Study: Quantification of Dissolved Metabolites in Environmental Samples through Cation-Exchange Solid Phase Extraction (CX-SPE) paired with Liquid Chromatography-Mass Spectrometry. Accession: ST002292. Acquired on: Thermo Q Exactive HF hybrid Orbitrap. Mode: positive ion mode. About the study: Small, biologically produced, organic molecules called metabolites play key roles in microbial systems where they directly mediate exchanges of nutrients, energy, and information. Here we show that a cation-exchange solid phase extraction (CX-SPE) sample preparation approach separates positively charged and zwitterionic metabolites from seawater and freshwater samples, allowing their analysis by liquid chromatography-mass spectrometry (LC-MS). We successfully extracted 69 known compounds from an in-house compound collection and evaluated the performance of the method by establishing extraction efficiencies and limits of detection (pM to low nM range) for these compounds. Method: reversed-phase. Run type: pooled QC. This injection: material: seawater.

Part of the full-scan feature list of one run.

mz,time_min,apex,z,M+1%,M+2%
202.144,3.89,8.9e4,-,-,-
167.107,3.90,2.4e5,1,12,-
109.102,3.90,2.2e5,-,-,-
151.081,3.90,2.0e5,-,-,-
141.037,3.90,1.7e5,-,-,-
141.051,3.90,2.2e5,-,-,-
210.110,3.90,1.3e5,-,-,-
230.175,3.91,8.2e4,-,-,-
102.533,3.91,1.4e5,-,-,-
115.958,3.91,8.6e4,-,-,-
188.564,3.92,3.2e5,-,-,-
214.069,3.92,1.3e5,-,-,-
237.149,3.97,4.3e5,1,17,-
190.050,3.97,1.8e5,-,-,-
224.186,3.98,2.7e5,1,12,-
314.085,3.98,1.0e5,-,-,-
151.097,3.98,8.0e4,-,-,-
252.217,3.98,4.1e5,1,13,-
229.141,3.98,2.9e5,1,11,-
200.165,3.99,1.6e5,-,-,-
226.180,4.01,3.1e5,1,13,-
157.122,4.01,7.9e4,-,-,-
139.112,4.02,1.7e5,-,-,-
188.563,4.02,3.0e5,-,-,-
102.533,4.04,1.4e5,-,-,-
230.118,4.04,7.7e4,-,-,-
161.060,4.05,8.5e4,-,-,-
223.046,4.06,2.6e5,1,11,12
102.533,4.06,1.6e5,-,-,-
102.533,4.10,1.5e5,-,-,-
252.181,4.11,8.0e4,-,-,-
257.136,4.11,3.1e5,1,11,-
280.212,4.11,1.7e5,-,-,-
197.117,4.11,1.0e5,-,-,-
235.154,4.12,1.8e5,-,-,-
101.060,4.12,1.4e5,-,-,-
459.280,4.13,2.7e5,1,30,-
481.262,4.14,5.0e5,1,23,-
188.563,4.14,3.3e5,-,-,-
504.338,4.14,2.5e5,1,27,-
225.160,4.14,1.2e5,-,-,-
188.563,4.16,3.6e5,-,-,-
194.118,4.16,1.9e5,-,-,-
102.533,4.16,1.7e5,-,-,-
204.102,4.16,1.4e5,-,-,-
313.049,4.19,1.3e5,-,-,-
151.112,4.19,1.3e5,-,-,-
490.286,4.20,2.4e5,1,24,-
169.122,4.20,1.3e5,-,-,-
206.118,4.20,1.2e5,-,-,-
145.065,4.21,8.0e4,-,-,-
177.091,4.22,8.6e4,-,-,-
252.080,4.22,3.9e5,2,18,-
130.123,4.22,3.7e5,1,6,-
231.567,4.22,2.1e5,-,-,-
382.150,4.23,1.8e5,-,-,-
214.110,4.23,1.3e5,-,-,-
405.135,4.23,1.0e5,-,-,-
467.106,4.23,8.3e4,-,-,-
188.563,4.23,3.2e5,-,-,-
153.055,4.24,3.9e5,1,8,-
102.533,4.24,1.8e5,-,-,-
550.344,4.25,4.2e5,1,22,-
425.059,4.26,2.0e5,-,-,-
555.299,4.26,1.0e5,-,-,-
107.086,4.27,1.5e5,-,-,-
111.541,4.27,1.9e5,-,-,-
183.186,4.27,1.4e5,-,-,-
149.060,4.27,1.2e5,-,-,-
153.128,4.27,7.7e4,-,-,-
235.076,4.27,7.7e4,-,-,-
141.091,4.28,1.3e5,-,-,-
185.117,4.28,8.7e4,-,-,-
174.055,4.28,8.3e4,-,-,-
135.117,4.28,7.9e4,-,-,-
162.091,4.29,1.9e5,1,14,-
226.180,4.29,1.8e5,-,-,-
316.064,4.29,8.7e4,-,-,-
183.157,4.30,1.1e5,-,-,-
140.101,4.30,9.5e4,-,-,-
121.966,4.31,6.9e5,-,-,-
123.965,4.31,3.1e5,-,-,-
103.956,4.31,2.7e5,-,-,-
105.954,4.31,1.2e5,-,-,-
183.102,4.31,1.2e5,-,-,-
200.128,4.31,8.2e4,-,-,-
135.097,4.32,2.9e5,-,-,-
121.065,4.32,1.3e5,-,-,-
205.084,4.32,9.6e4,-,-,-
313.138,4.32,9.0e4,-,-,-
155.107,4.34,1.4e5,-,-,-
124.112,4.34,8.2e4,-,-,-
169.134,4.35,1.1e5,-,-,-
205.097,4.36,1.2e5,-,-,-
207.088,4.36,2.8e5,1,13,-
409.005,4.37,9.4e4,-,-,-
206.082,4.37,2.0e5,-,-,-
224.128,4.39,1.9e5,-,-,-
102.533,4.40,2.1e5,-,-,-
168.138,4.40,2.1e5,-,-,-
273.181,4.43,9.4e4,-,-,-
102.533,4.43,2.0e5,-,-,-
214.180,4.45,1.0e5,-,-,-
263.149,4.45,8.2e4,-,-,-
187.050,4.45,8.1e4,-,-,-
328.100,4.46,5.1e5,1,22,-
188.564,4.46,3.7e5,-,-,-
159.117,4.46,1.8e5,1,16,-
185.117,4.46,9.7e4,-,-,-
285.131,4.46,9.5e4,-,-,-
280.176,4.46,9.5e4,-,-,-
202.144,4.46,8.4e4,-,-,-
143.107,4.46,8.9e4,-,-,-
206.118,4.47,1.5e5,-,-,-
105.034,4.48,9.4e4,-,-,-
125.096,4.48,1.1e5,-,-,-
525.289,4.49,4.0e5,-,-,-
548.365,4.49,1.8e5,1,34,-
503.307,4.50,2.1e5,1,27,-
351.077,4.50,1.5e5,-,-,-
232.170,4.50,9.6e4,-,-,-
188.563,4.51,3.3e5,-,-,-
144.138,4.51,2.9e5,-,-,-
381.138,4.51,1.3e5,-,-,-
526.292,4.51,1.0e5,-,-,-
370.075,4.52,2.1e5,1,21,-
177.055,4.52,1.8e5,-,-,-
115.076,4.53,9.8e4,-,-,-
155.107,4.54,2.3e5,-,-,-
195.099,4.54,1.0e5,-,-,-
173.117,4.54,8.0e4,-,-,-
109.102,4.55,3.9e5,1,7,-
146.060,4.55,2.6e5,-,-,-
213.146,4.55,1.3e5,-,-,-
183.157,4.55,8.7e4,-,-,-
188.564,4.55,3.5e5,-,-,-
594.370,4.56,2.4e5,1,26,-
236.222,4.56,1.4e5,-,-,-
534.313,4.56,1.9e5,1,20,-
153.110,4.57,1.1e5,-,-,-
274.180,4.57,8.6e4,-,-,-
182.191,4.58,8.1e4,-,-,-
102.533,4.59,2.2e5,-,-,-
275.143,4.60,4.5e5,1,14,-
170.027,4.60,3.5e5,1,7,-
212.074,4.60,3.5e5,1,12,-
252.067,4.60,2.1e5,-,-,-
149.060,4.60,1.3e5,-,-,-
175.546,4.60,1.2e5,-,-,-
196.059,4.60,9.5e4,-,-,-
340.260,4.61,2.5e5,1,19,-
184.133,4.62,1.4e5,-,-,-
188.563,4.63,3.6e5,2,13,-
102.533,4.63,2.2e5,-,-,-
139.112,4.63,1.4e5,-,-,-
190.050,4.63,1.4e5,-,-,-
157.122,4.63,1.2e5,-,-,-
182.129,4.66,1.5e5,-,-,-
244.100,4.66,2.3e5,1,11,-
180.102,4.66,1.0e5,-,-,-
230.085,4.68,6.0e5,-,-,-
210.058,4.68,3.7e5,1,11,-
194.118,4.68,2.5e5,1,12,-
150.091,4.68,1.5e5,-,-,-
161.060,4.68,1.4e5,-,-,-
163.039,4.68,1.2e5,-,-,-
430.558,4.69,7.0e5,-,-,-
197.117,4.69,5.1e5,1,11,-
102.533,4.69,2.4e5,-,-,-
242.175,4.69,1.4e5,-,-,-
134.071,4.70,1.5e5,-,-,-
320.171,4.71,8.0e4,-,-,-
431.059,4.71,2.0e5,-,-,-
173.071,4.72,1.2e5,-,-,-
149.060,4.73,2.1e5,-,-,-
121.029,4.73,1.7e5,-,-,-
287.197,4.73,1.4e5,-,-,-
173.117,4.73,1.3e5,-,-,-
109.102,4.73,2.9e5,-,-,-
164.060,4.73,9.3e4,-,-,-
195.099,4.73,8.7e4,-,-,-
155.107,4.74,2.0e5,-,-,-
130.065,4.74,1.2e5,-,-,-
198.055,4.74,1.8e5,-,-,-
190.050,4.75,4.9e5,1,12,-
148.076,4.76,1.9e5,-,-,-
190.090,4.76,8.9e4,-,-,-
251.186,4.76,8.8e4,-,-,-
102.533,4.78,2.4e5,-,-,-
547.333,4.78,1.1e5,1,27,-
569.315,4.78,1.8e5,1,28,-
165.074,4.78,8.5e4,-,-,-
91.055,4.79,4.2e5,1,6,-
216.159,4.79,2.2e5,-,-,-
139.112,4.79,1.1e5,-,-,-
157.122,4.79,1.0e5,-,-,-
250.180,4.79,8.7e4,-,-,-
161.060,4.80,1.5e5,-,-,-
638.396,4.80,8.2e4,-,-,-
201.112,4.80,8.1e4,-,-,-
134.071,4.80,1.3e5,-,-,-
123.117,4.81,8.0e4,-,-,-
342.080,4.82,1.3e5,-,-,-
153.091,4.83,1.6e5,-,-,-
107.086,4.84,1.4e5,-,-,-
214.050,4.84,1.2e5,-,-,-
147.044,4.84,9.1e4,-,-,-
163.075,4.84,9.4e4,-,-,-
578.339,4.84,8.1e4,-,-,-
153.127,4.84,7.5e4,-,-,-
134.090,4.86,3.4e5,-,-,-
190.050,4.86,2.2e5,-,-,-
183.111,4.87,1.0e5,-,-,-
226.180,4.87,8.6e4,-,-,-
307.088,4.88,7.7e4,-,-,-
151.558,4.89,3.7e5,2,11,-
279.207,4.89,9.6e4,-,-,-
266.061,4.89,8.9e4,-,-,-
148.552,4.89,1.0e5,-,-,-
200.076,4.89,1.0e5,-,-,-
137.112,4.89,9.3e4,-,-,-
122.089,4.90,3.4e5,-,-,-
301.102,4.90,2.7e5,-,-,-
143.066,4.90,9.5e4,-,-,-
265.055,4.90,6.0e5,1,10,-
160.060,4.90,3.9e5,2,16,-
140.107,4.90,3.2e5,-,-,-
234.158,4.90,2.1e5,-,-,-
237.083,4.90,1.9e5,-,-,-
163.579,4.90,1.5e5,-,-,-
341.291,4.90,1.4e5,-,-,-
166.592,4.90,9.7e4,-,-,-
216.207,4.90,9.1e4,-,-,-
292.092,4.90,8.9e4,-,-,-
399.144,4.90,8.1e4,-,-,-
193.131,4.91,6.9e5,1,9,-
306.081,4.91,5.9e5,1,12,-
172.146,4.91,3.6e5,1,12,-
139.547,4.91,2.7e5,-,-,-
172.069,4.91,2.1e5,-,-,-
296.052,4.91,1.8e5,-,-,-
440.171,4.91,1.3e5,1,39,-
220.589,4.91,1.2e5,-,-,-
342.129,4.91,1.2e5,-,-,-
223.039,4.91,1.1e5,-,-,-
130.542,4.91,1.1e5,-,-,-
132.078,4.91,9.7e4,-,-,-
262.165,4.91,8.8e4,-,-,-
151.092,4.91,4.5e5,1,14,-
390.034,4.91,1.1e5,-,-,-
372.250,4.91,9.0e4,-,-,-
150.552,4.92,1.8e5,-,-,-
123.097,4.92,8.5e4,-,-,-
111.541,4.93,2.3e5,-,-,-
480.258,4.93,1.0e5,-,-,-
170.027,4.93,2.2e5,-,-,-
174.538,4.93,1.5e5,-,-,-
273.127,4.94,6.7e5,1,12,-
250.051,4.94,3.8e5,-,-,-
141.107,4.94,1.9e5,-,-,-
195.052,4.94,7.9e4,-,-,-
245.096,4.94,1.5e5,-,-,-
169.102,4.94,8.8e4,-,-,-
274.201,4.94,7.9e4,-,-,-
153.091,4.95,3.7e5,1,10,-
188.165,4.95,9.5e4,-,-,-
140.101,4.95,8.3e4,-,-,-
133.065,4.97,9.5e4,-,-,-
102.533,4.98,2.7e5,-,-,-
149.060,4.98,2.1e5,-,-,-
199.988,4.99,4.3e5,-,-,-
177.055,5.00,4.6e5,1,12,-
188.564,5.00,4.0e5,-,-,-
608.386,5.00,2.1e5,1,31,-
240.196,5.00,1.2e5,-,-,-
309.227,5.03,6.2e5,1,14,-
164.067,5.03,4.8e5,-,-,-
331.209,5.04,6.2e5,-,-,-
326.254,5.04,2.3e5,1,22,-
354.285,5.04,1.3e5,-,-,-
254.118,5.04,1.1e5,-,-,-
324.238,5.04,8.7e4,-,-,-
329.194,5.05,1.1e5,-,-,-
332.213,5.05,9.6e4,-,-,-
184.133,5.07,1.0e5,-,-,-
288.196,5.09,9.5e4,-,-,-
245.139,5.09,7.7e4,-,-,-
149.023,5.10,6.8e5,1,7,-
212.074,5.10,2.4e5,1,12,-
196.059,5.10,8.4e4,-,-,-
188.564,5.11,3.7e5,-,-,-
221.060,5.11,3.7e5,1,10,-
230.085,5.11,2.5e5,1,13,-
195.065,5.11,1.0e5,-,-,-
284.058,5.11,8.7e4,-,-,-
155.060,5.11,6.1e5,2,14,-
175.573,5.11,4.5e5,2,14,-
268.086,5.11,4.0e5,1,9,-
189.112,5.11,3.4e5,1,9,-
171.102,5.11,3.4e5,-,-,-
309.112,5.11,3.1e5,1,12,-
125.096,5.11,1.8e5,-,-,-
211.094,5.11,9.5e4,-,-,-
152.017,5.12,2.3e5,-,-,-
162.091,5.12,2.5e5,-,-,-
213.160,5.13,7.2e5,1,11,-
155.053,5.13,3.5e5,1,8,-
212.165,5.15,1.3e5,-,-,-
192.066,5.15,9.6e4,-,-,-
150.091,5.16,2.9e5,-,-,-
164.107,5.16,1.3e5,-,-,-
328.100,5.17,4.1e5,1,20,-
188.563,5.19,4.4e5,-,-,-
288.160,5.19,8.6e4,-,-,-
147.044,5.19,9.2e4,-,-,-
471.355,5.19,8.1e4,-,-,-
452.571,5.20,1.3e5,-,-,-
274.090,5.21,2.2e5,-,-,-
209.077,5.21,1.3e5,-,-,-
262.050,5.21,8.8e4,-,-,-
188.564,5.21,6.1e5,-,-,-
167.549,5.21,2.5e5,-,-,-
189.060,5.21,2.1e5,2,21,-
391.285,5.21,1.3e5,1,25,-
182.078,5.21,8.2e4,-,-,-
161.565,5.22,1.9e5,-,-,-
524.284,5.22,1.1e5,1,39,-
324.123,5.22,8.1e4,-,-,-
231.048,5.22,8.6e4,-,-,-
181.524,5.24,9.6e4,-,-,-
367.020,5.24,8.2e4,-,-,-
153.091,5.24,1.8e5,-,-,-
202.037,5.24,1.1e5,-,-,-
252.091,5.24,8.5e4,-,-,-
179.107,5.25,6.3e5,1,13,-
211.079,5.26,3.4e5,1,10,-
240.196,5.26,2.2e5,1,17,-
350.082,5.26,1.6e5,1,19,-
147.062,5.26,8.3e4,-,-,-
167.576,5.26,7.6e4,-,-,-
316.155,5.27,9.4e4,-,-,-
184.133,5.28,1.9e5,-,-,-
288.196,5.28,1.5e5,-,-,-
227.983,5.28,9.2e4,-,-,-
238.180,5.28,8.9e4,-,-,-
202.144,5.29,1.2e5,-,-,-
102.028,5.30,1.0e5,-,-,-
156.060,5.30,4.9e5,2,13,-
176.573,5.30,1.8e5,2,15,-
105.034,5.31,3.9e5,-,-,-
256.155,5.31,3.8e5,1,16,-
165.091,5.31,8.2e4,-,-,-
228.123,5.31,7.8e4,-,-,-
166.052,5.32,1.2e5,-,-,-
198.004,5.32,1.9e5,-,-,-
230.139,5.32,1.7e5,-,-,-
245.067,5.32,9.1e4,-,-,-
114.039,5.32,8.2e4,-,-,-
350.082,5.33,1.8e5,1,18,-
112.018,5.33,1.7e5,-,-,-
188.564,5.33,5.2e5,-,-,-
202.180,5.33,8.5e4,-,-,-
177.091,5.34,8.8e4,-,-,-
157.122,5.35,2.6e5,-,-,-
139.112,5.35,2.8e5,-,-,-
159.578,5.35,8.0e4,-,-,-
152.098,5.36,1.5e5,-,-,-
102.041,5.36,8.8e4,-,-,-
302.212,5.37,9.9e4,-,-,-
166.123,5.37,4.2e5,-,-,-
123.097,5.38,2.6e5,-,-,-
169.977,5.38,1.5e5,-,-,-
162.091,5.38,1.1e5,-,-,-
191.164,5.41,2.6e5,-,-,-
213.146,5.41,1.8e5,-,-,-
236.222,5.41,1.3e5,-,-,-
373.234,5.42,5.5e5,1,20,-
102.533,5.42,3.5e5,-,-,-
353.124,5.43,2.0e5,1,15,-
155.991,5.43,7.7e4,-,-,-
151.075,5.43,8.9e4,-,-,-
151.035,5.44,6.6e5,-,-,-
244.133,5.48,8.7e4,-,-,-
191.070,5.49,4.3e5,1,11,-
328.100,5.49,2.8e5,1,18,-
228.139,5.49,1.3e5,-,-,-
188.564,5.50,4.3e5,-,-,-
136.022,5.50,1.8e5,-,-,-
181.086,5.50,9.2e4,-,-,-
105.034,5.50,1.7e5,-,-,-
175.075,5.51,2.2e5,-,-,-
163.075,5.51,1.7e5,-,-,-
232.154,5.51,1.3e5,-,-,-
155.107,5.52,1.2e5,-,-,-
167.576,5.52,8.9e4,-,-,-
176.554,5.54,2.2e5,-,-,-
161.060,5.54,9.5e4,-,-,-
166.123,5.55,6.5e5,1,10,-
209.108,5.55,1.7e5,-,-,-
240.196,5.58,1.4e5,-,-,-
